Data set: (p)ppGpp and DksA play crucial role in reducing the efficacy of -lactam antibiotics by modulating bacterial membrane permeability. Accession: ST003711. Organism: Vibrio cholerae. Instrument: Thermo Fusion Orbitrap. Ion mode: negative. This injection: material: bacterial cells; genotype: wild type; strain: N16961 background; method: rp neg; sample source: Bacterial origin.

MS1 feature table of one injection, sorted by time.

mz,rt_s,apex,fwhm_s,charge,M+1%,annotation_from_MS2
309.174,636,2.4e6,7,1,14,
377.162,636,4.8e4,7,-,-,
716.524,638,6.6e5,37,1,40,PE 34:1; C39H76NO8P [M-H]-
721.493,638,2.3e5,96,-,-,
756.480,638,1.6e5,35,1,40,
784.512,638,5.2e4,21,1,49,
279.164,638,4.4e4,11,-,-,
269.212,640,1.2e6,5,1,18,
321.174,640,7.1e4,9,-,-,C15H29O5S-
323.169,641,1.4e5,20,1,18,C18H27O3S-
311.235,641,3.6e4,12,-,-,
481.257,643,6.4e5,7,1,23,LPG 16:1; C22H43O9P [M-H]-
379.156,643,3.5e5,12,1,21,C18H28NaO5S-
447.144,643,4.0e4,16,1,23,
311.169,645,2.3e7,14,1,19,C17H27O3S-
353.200,645,8.7e5,9,1,16,
275.169,645,3.9e5,11,1,15,C14H27O3S-
443.349,647,5.3e4,5,-,-,
688.493,652,2.6e6,34,1,41,
397.227,652,4.0e5,7,1,18,
421.227,652,3.5e5,7,1,20,
481.257,654,4.3e5,7,-,-,LPG 16:1; C22H43O9P [M-H]-
441.253,655,1.6e5,9,1,22,
662.477,659,4.5e6,18,1,40,
730.464,659,2.4e5,19,1,38,C36H70NNaO10P-
485.279,659,5.8e4,9,-,-,
483.273,659,3.6e4,16,1,22,
293.179,661,4.0e6,9,1,15,
361.167,661,3.6e4,9,-,-,
337.184,661,3.5e4,25,1,22,
68.996,663,4.5e4,158,-,-,
452.278,664,3.5e6,7,1,23,
520.266,664,1.5e5,7,-,-,
271.228,664,8.5e4,7,-,-,
325.184,666,1.5e7,16,1,20,C18H29O3S-
393.172,670,2.8e5,14,1,21,C19H30NaO5S-
461.159,670,4.7e4,16,1,16,
643.435,671,3.3e4,53,1,47,
478.294,673,2.6e6,7,1,25,
546.282,673,1.6e5,7,-,-,
297.244,675,6.0e4,7,-,-,
658.445,677,1.9e5,11,1,37,PE 30:2; C35H66NO8P [M-H]-
728.524,677,1.4e5,21,1,41,PE 35:2; C40H76NO8P [M-H]-
271.228,677,9.4e4,5,-,-,C16H31O3-
82.972,677,4.6e4,357,-,-,
719.487,679,2.3e6,99,1,42,PG 32:1; C38H73O10P [M-H]-
787.475,679,1.0e5,36,1,45,
759.519,679,4.5e4,43,-,-,
748.522,682,1.2e5,43,1,27,
645.450,684,3.6e5,32,1,40,PA 32:1; C35H67O8P [M-H]-
773.534,684,8.8e4,43,-,-,PG 36:2; C42H79O10P [M-H]-
409.236,684,4.0e4,7,-,-,
337.206,686,4.2e5,11,1,15,
702.508,686,9.4e4,34,-,-,PE 33:1; C38H74NO8P [M-H]-
241.011,687,4.4e4,126,-,-,
483.273,689,1.6e6,9,1,24,LPG 16:0; C22H45O9P [M-H]-
492.310,689,1.1e5,5,-,-,
231.932,689,9.6e4,57,-,-,
551.261,689,7.3e4,9,1,23,
339.200,691,3.9e6,18,1,20,
745.503,691,9.3e5,41,1,46,PG 34:2; C40H75O10P [M-H]-
747.520,691,3.0e5,41,-,-,PG 34:1; C40H77O10P [M-H]-
407.188,691,1.1e5,18,1,20,
703.512,691,4.6e4,34,1,26,
774.538,691,4.2e4,43,-,-,
813.490,693,4.1e4,36,1,48,
116.928,695,2.9e5,71,-,-,
131.944,695,3.7e4,57,-,-,
144.992,695,3.6e4,217,-,-,
130.944,696,3.1e5,59,-,-,
226.995,696,5.2e4,135,-,-,C5H2F7O2-
176.998,696,4.4e4,101,-,-,
381.232,698,1.6e5,9,1,21,
132.923,700,8.7e4,55,-,-,
632.430,702,4.5e4,14,1,36,
209.004,702,3.9e4,121,-,-,
509.289,703,8.1e5,9,1,25,
714.508,705,2.6e6,23,1,45,
782.496,705,1.8e5,27,1,45,C40H74NNaO10P-
116.921,705,5.8e4,53,-,-,
194.989,705,4.6e4,135,-,-,
117.928,705,3.5e4,66,-,-,
115.921,707,4.8e5,59,-,-,
100.933,707,2.6e5,59,-,-,
844.466,707,4.8e4,21,1,46,
130.992,707,3.9e4,103,-,-,
158.978,709,1.6e5,89,1,13,
144.923,709,5.6e4,50,-,-,
425.258,709,5.5e4,11,1,21,
850.483,709,4.6e4,30,1,46,
110.976,711,7.3e4,71,-,-,
372.902,712,6.5e4,28,-,-,
146.961,712,6.2e4,46,-,-,
166.924,712,3.6e4,36,-,-,
174.956,714,1.2e6,48,1,3,
242.944,714,3.2e5,43,1,5,
310.931,714,1.5e5,41,1,6,
304.914,714,1.2e5,28,1,6,
162.839,714,9.7e4,21,-,-,
160.842,714,9.0e4,27,-,-,
164.836,714,3.4e4,18,-,-,
191.946,716,1.3e5,37,-,-,
164.927,716,1.2e5,32,-,-,
226.966,716,6.5e4,76,-,-,
178.865,716,5.5e4,20,-,-,
134.875,716,4.7e4,20,-,-,
300.902,716,4.1e4,32,-,-,
154.933,716,3.5e4,37,-,-,
170.833,718,4.5e5,18,1,6,
168.836,718,2.9e5,16,-,-,
174.829,718,9.7e4,18,-,-,
180.862,718,6.5e4,21,-,-,
440.889,718,6.1e4,28,-,-,
136.872,718,6.1e4,21,-,-,
174.827,718,4.7e4,18,1,15,
288.937,718,4.0e4,36,1,14,
232.915,719,5.2e4,32,-,-,
197.852,719,4.7e4,16,-,-,
195.855,719,4.0e4,16,-,-,
119.947,721,9.6e4,80,-,-,
259.934,721,6.7e4,32,-,-,
508.877,721,3.7e4,30,-,-,
368.890,721,3.6e4,32,-,-,
327.921,723,4.0e4,37,-,-,
514.893,723,3.6e4,39,-,-,
395.909,723,3.6e4,36,-,-,
198.923,723,3.5e4,36,-,-,
378.919,725,1.1e5,39,1,7,
104.954,727,3.7e4,53,-,-,
128.959,730,5.6e4,64,-,-,
238.932,730,4.3e4,53,-,-,
248.961,732,1.3e5,66,1,6,
446.906,732,5.0e4,43,-,-,
146.938,734,4.2e4,32,-,-,
384.936,734,4.0e4,51,-,-,
154.974,734,3.6e4,50,-,-,
294.954,734,3.5e4,48,-,-,
316.948,735,7.7e4,62,1,8,
180.973,739,2.1e5,55,1,3,
230.956,741,6.1e4,46,-,-,
152.978,750,4.8e4,43,-,-,
192.993,755,4.7e4,41,-,-,
132.868,758,8.8e4,57,-,-,
145.931,760,3.6e4,30,-,-,
93.008,776,5.2e4,19,-,-,
96.960,778,4.1e4,27,-,-,
96.969,778,3.5e4,23,-,-,
93.008,789,5.5e4,14,-,-,
96.969,794,3.9e4,25,-,-,
96.960,799,5.2e4,22,-,-,
119.947,801,5.3e4,20,-,-,
119.947,814,5.1e4,7,-,-,
132.868,815,6.1e4,35,-,-,
93.008,817,5.3e4,25,-,-,
122.025,822,4.2e4,114,-,-,
117.019,828,3.6e4,14,-,-,
122.025,831,3.8e4,9,-,-,
119.947,833,4.6e4,9,-,-,
101.024,833,3.5e4,37,-,-,
